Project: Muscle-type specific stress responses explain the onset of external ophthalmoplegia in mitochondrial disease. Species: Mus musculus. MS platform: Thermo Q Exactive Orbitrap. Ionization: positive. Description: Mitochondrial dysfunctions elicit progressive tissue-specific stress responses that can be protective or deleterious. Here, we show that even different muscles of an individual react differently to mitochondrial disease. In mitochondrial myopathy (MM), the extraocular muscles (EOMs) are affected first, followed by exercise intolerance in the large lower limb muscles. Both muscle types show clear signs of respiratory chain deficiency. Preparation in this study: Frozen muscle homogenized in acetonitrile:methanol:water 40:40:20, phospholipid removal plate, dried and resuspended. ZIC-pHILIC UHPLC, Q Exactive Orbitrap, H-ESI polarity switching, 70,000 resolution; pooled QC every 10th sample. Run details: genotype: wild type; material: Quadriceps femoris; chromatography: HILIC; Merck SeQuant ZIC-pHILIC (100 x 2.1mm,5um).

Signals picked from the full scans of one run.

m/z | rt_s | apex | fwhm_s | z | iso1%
169.126 | 156 | 1.8e5 | 14 | - | -
137.071 | 156 | 1.6e5 | 15 | - | -
140.070 | 156 | 1.5e5 | 12 | - | -
192.077 | 156 | 1.3e5 | 9 | - | -
216.067 | 156 | 9.9e4 | 13 | - | -
206.139 | 156 | 9.4e4 | 11 | - | -
74.060 | 158 | 2.1e6 | 12 | - | -
69.070 | 158 | 1.7e6 | 16 | - | -
147.998 | 158 | 4.3e5 | 169 | - | -
110.097 | 158 | 2.1e5 | 14 | - | -
84.081 | 158 | 2.0e5 | 15 | - | -
147.113 | 158 | 1.7e5 | 16 | - | -
104.107 | 158 | 1.3e5 | 8 | - | -
100.112 | 158 | 1.1e5 | 39 | - | -
98.097 | 158 | 1.0e5 | 21 | - | -
172.116 | 159 | 3.2e5 | 51 | - | -
322.141 | 159 | 3.2e5 | 13 | - | -
154.086 | 159 | 1.9e5 | 26 | - | -
150.055 | 159 | 1.2e5 | 19 | - | -
198.061 | 159 | 1.2e5 | 7 | - | -
298.097 | 160 | 1.3e6 | 18 | - | -
132.102 | 160 | 7.2e5 | 44 | - | -
222.113 | 160 | 5.8e5 | 58 | - | -
128.949 | 160 | 4.7e5 | 27 | - | -
203.223 | 160 | 4.3e5 | 34 | - | -
218.221 | 160 | 4.2e5 | 13 | - | -
128.958 | 160 | 4.1e5 | 32 | - | -
181.017 | 160 | 3.1e5 | 7 | - | -
136.076 | 160 | 3.0e5 | 11 | - | -
181.033 | 160 | 2.2e5 | 18 | - | -
254.115 | 160 | 2.1e5 | 16 | - | -
198.043 | 160 | 1.9e5 | 8 | - | -
218.197 | 160 | 1.6e5 | 33 | - | -
164.930 | 160 | 1.3e5 | 25 | - | -
279.159 | 160 | 1.1e5 | 45 | - | -
141.114 | 160 | 9.5e4 | 14 | - | -
103.087 | 160 | 9.4e4 | 16 | - | -
199.050 | 160 | 9.3e4 | 15 | - | -
59.061 | 161 | 1.1e6 | 53 | - | -
295.140 | 161 | 3.0e5 | 14 | - | -
132.077 | 161 | 2.5e5 | 39 | - | -
296.918 | 162 | 2.4e6 | 71 | - | -
225.131 | 162 | 3.0e5 | 36 | - | -
56.050 | 162 | 2.9e5 | 30 | - | -
244.035 | 162 | 2.7e5 | 14 | - | -
235.921 | 162 | 2.1e5 | 42 | - | -
111.092 | 162 | 1.5e5 | 40 | - | -
289.122 | 162 | 1.5e5 | 13 | - | -
276.915 | 162 | 1.0e5 | 59 | - | -
203.008 | 163 | 6.2e5 | 15 | - | -
214.091 | 163 | 4.3e5 | 48 | - | -
144.982 | 163 | 2.6e5 | 40 | - | -
244.154 | 163 | 2.0e5 | 13 | - | -
239.079 | 163 | 1.6e5 | 14 | - | -
299.100 | 163 | 1.6e5 | 19 | - | -
127.087 | 163 | 1.5e5 | 8 | - | -
266.139 | 163 | 1.1e5 | 9 | - | -
140.071 | 163 | 1.1e5 | 9 | - | -
186.912 | 163 | 1.1e5 | 26 | - | -
231.080 | 163 | 9.8e4 | 14 | - | -
104.071 | 165 | 2.6e6 | 22 | 1 | 5
114.066 | 165 | 1.9e6 | 190 | - | -
110.060 | 165 | 1.4e6 | 12 | 1 | 5
105.042 | 165 | 1.1e6 | 84 | - | -
102.091 | 165 | 9.3e5 | 35 | - | -
72.081 | 165 | 5.7e5 | 48 | - | -
113.107 | 165 | 5.3e5 | 29 | - | -
134.081 | 165 | 4.6e5 | 18 | - | -
464.883 | 165 | 4.6e5 | 73 | - | -
86.060 | 165 | 4.3e5 | 40 | - | -
125.071 | 165 | 4.2e5 | 40 | - | -
104.008 | 165 | 4.1e5 | 74 | - | -
70.065 | 165 | 3.7e5 | 35 | - | -
131.070 | 165 | 3.0e5 | 15 | - | -
95.060 | 165 | 2.8e5 | 8 | - | -
115.123 | 165 | 2.8e5 | 42 | - | -
90.091 | 165 | 2.5e5 | 19 | - | -
133.076 | 165 | 2.5e5 | 15 | - | -
199.037 | 165 | 2.0e5 | 15 | - | -
442.901 | 165 | 2.0e5 | 37 | - | -
99.092 | 165 | 1.9e5 | 26 | - | -
136.062 | 165 | 1.8e5 | 18 | - | -
86.096 | 165 | 1.7e5 | 33 | - | -
97.076 | 165 | 1.6e5 | 7 | - | -
146.060 | 165 | 1.5e5 | 27 | - | -
610.865 | 165 | 1.4e5 | 36 | - | -
167.154 | 165 | 1.3e5 | 32 | - | -
253.155 | 165 | 1.2e5 | 25 | - | -
188.027 | 165 | 1.2e5 | 33 | - | -
89.107 | 165 | 1.1e5 | 18 | - | -
252.928 | 166 | 1.5e6 | 70 | - | -
274.936 | 166 | 7.6e5 | 108 | - | -
256.059 | 166 | 1.9e5 | 36 | - | -
151.016 | 166 | 1.2e5 | 28 | - | -
236.922 | 166 | 1.2e5 | 54 | - | -
183.121 | 166 | 1.2e5 | 19 | - | -
132.066 | 166 | 1.0e5 | 54 | - | -
99.055 | 167 | 1.0e5 | 20 | - | -
128.962 | 167 | 9.1e4 | 11 | - | -
526.884 | 168 | 4.4e5 | 70 | - | -
143.082 | 168 | 2.2e5 | 34 | - | -
150.058 | 168 | 1.4e5 | 14 | - | -
169.980 | 168 | 1.2e5 | 19 | - | -
255.145 | 168 | 1.0e5 | 14 | - | -
212.936 | 169 | 1.4e6 | 81 | 1 | 4
213.099 | 169 | 5.5e5 | 39 | - | -
424.864 | 169 | 2.3e5 | 68 | - | -
210.197 | 169 | 1.7e5 | 37 | - | -
275.914 | 169 | 1.5e5 | 29 | - | -
58.065 | 169 | 1.5e5 | 20 | - | -
209.973 | 169 | 9.3e4 | 49 | - | -
340.882 | 171 | 1.6e6 | 67 | 1 | 5
402.882 | 171 | 6.2e5 | 69 | - | -
202.107 | 171 | 3.7e5 | 14 | - | -
139.050 | 171 | 3.2e5 | 13 | - | -
207.134 | 171 | 2.9e5 | 11 | - | -
219.209 | 171 | 1.9e5 | 8 | - | -
166.108 | 171 | 1.6e5 | 32 | - | -
121.040 | 171 | 9.1e4 | 18 | - | -
318.900 | 172 | 1.6e6 | 71 | - | -
242.100 | 172 | 1.1e6 | 13 | 1 | 13
380.900 | 172 | 9.0e5 | 70 | - | -
264.082 | 172 | 2.4e5 | 14 | - | -
184.097 | 172 | 2.1e5 | 15 | - | -
296.052 | 172 | 1.2e5 | 36 | - | -
297.922 | 172 | 1.2e5 | 29 | - | -
215.139 | 173 | 3.7e5 | 16 | - | -
208.939 | 174 | 3.7e5 | 68 | - | -
123.051 | 174 | 3.7e5 | 6 | - | -
486.865 | 174 | 3.1e5 | 66 | - | -
276.181 | 175 | 1.8e5 | 15 | - | -
327.008 | 175 | 1.8e5 | 54 | - | -
249.144 | 175 | 1.8e5 | 15 | - | -
190.954 | 175 | 1.4e5 | 48 | - | -
128.992 | 175 | 1.3e5 | 30 | - | -
329.005 | 176 | 1.6e5 | 40 | - | -
252.025 | 176 | 1.2e5 | 53 | - | -
169.061 | 178 | 1.4e5 | 14 | - | -
304.076 | 178 | 9.9e4 | 33 | - | -
223.097 | 178 | 9.8e4 | 15 | - | -
214.180 | 178 | 9.5e4 | 7 | - | -
129.957 | 179 | 6.1e5 | 71 | - | -
123.061 | 179 | 3.7e5 | 11 | - | -
128.945 | 179 | 1.4e5 | 34 | - | -
128.915 | 179 | 1.2e5 | 23 | - | -
139.123 | 180 | 3.8e5 | 58 | - | -
123.018 | 180 | 2.2e5 | 8 | - | -
182.165 | 180 | 2.1e5 | 39 | - | -
89.071 | 181 | 1.8e5 | 41 | - | -
199.181 | 181 | 1.2e5 | 38 | - | -
123.051 | 182 | 6.9e5 | 12 | - | -
136.022 | 182 | 3.5e5 | 92 | - | -
446.846 | 182 | 1.8e5 | 54 | - | -
570.847 | 182 | 1.1e5 | 53 | - | -
154.050 | 182 | 1.0e5 | 42 | - | -
212.033 | 183 | 1.7e5 | 68 | - | -
217.107 | 185 | 1.9e5 | 32 | - | -
143.154 | 185 | 1.2e5 | 15 | - | -
73.016 | 185 | 9.9e4 | 7 | - | -
96.044 | 186 | 1.1e6 | 52 | 1 | 7
128.914 | 186 | 1.0e5 | 29 | - | -
138.055 | 186 | 9.4e4 | 14 | - | -
204.186 | 187 | 1.2e5 | 5 | - | -
251.160 | 188 | 2.4e5 | 39 | - | -
242.113 | 188 | 9.6e4 | 22 | - | -
181.035 | 188 | 9.2e4 | 8 | - | -
123.051 | 190 | 1.6e6 | 36 | - | -
123.047 | 190 | 2.2e5 | 23 | - | -
82.053 | 192 | 2.3e6 | 18 | - | -
123.091 | 192 | 4.2e5 | 14 | - | -
123.017 | 192 | 2.9e5 | 5 | - | -
106.029 | 192 | 1.6e5 | 15 | - | -
128.993 | 193 | 1.2e5 | 29 | - | -
303.074 | 194 | 6.1e5 | 29 | - | -
123.051 | 195 | 1.4e6 | 25 | - | -
196.170 | 196 | 1.4e6 | 36 | 1 | 22
237.170 | 196 | 9.4e4 | 12 | - | -
380.875 | 199 | 4.5e5 | 71 | - | -
122.910 | 199 | 1.0e5 | 38 | - | -
82.053 | 200 | 1.8e6 | 5 | - | -
140.143 | 200 | 9.9e4 | 61 | - | -
69.045 | 201 | 1.4e6 | 7 | - | -
123.068 | 201 | 1.6e5 | 25 | - | -
123.020 | 202 | 2.7e5 | 5 | - | -
218.201 | 202 | 1.5e5 | 13 | - | -
123.019 | 205 | 3.8e5 | 26 | - | -
128.950 | 206 | 3.2e5 | 14 | - | -
204.196 | 207 | 2.2e5 | 26 | - | -
202.190 | 207 | 2.1e5 | 15 | - | -
482.405 | 207 | 1.1e5 | 12 | - | -
354.249 | 207 | 9.2e4 | 13 | - | -
272.186 | 208 | 1.1e6 | 43 | 1 | 18
81.045 | 208 | 8.7e5 | 99 | 1 | 5
358.893 | 208 | 2.3e5 | 23 | - | -
248.222 | 208 | 2.1e5 | 25 | - | -
205.144 | 208 | 1.3e5 | 15 | - | -
548.865 | 210 | 2.5e5 | 67 | - | -
332.186 | 210 | 1.2e5 | 21 | - | -
123.071 | 212 | 1.0e5 | 27 | - | -
257.136 | 212 | 9.1e4 | 11 | - | -
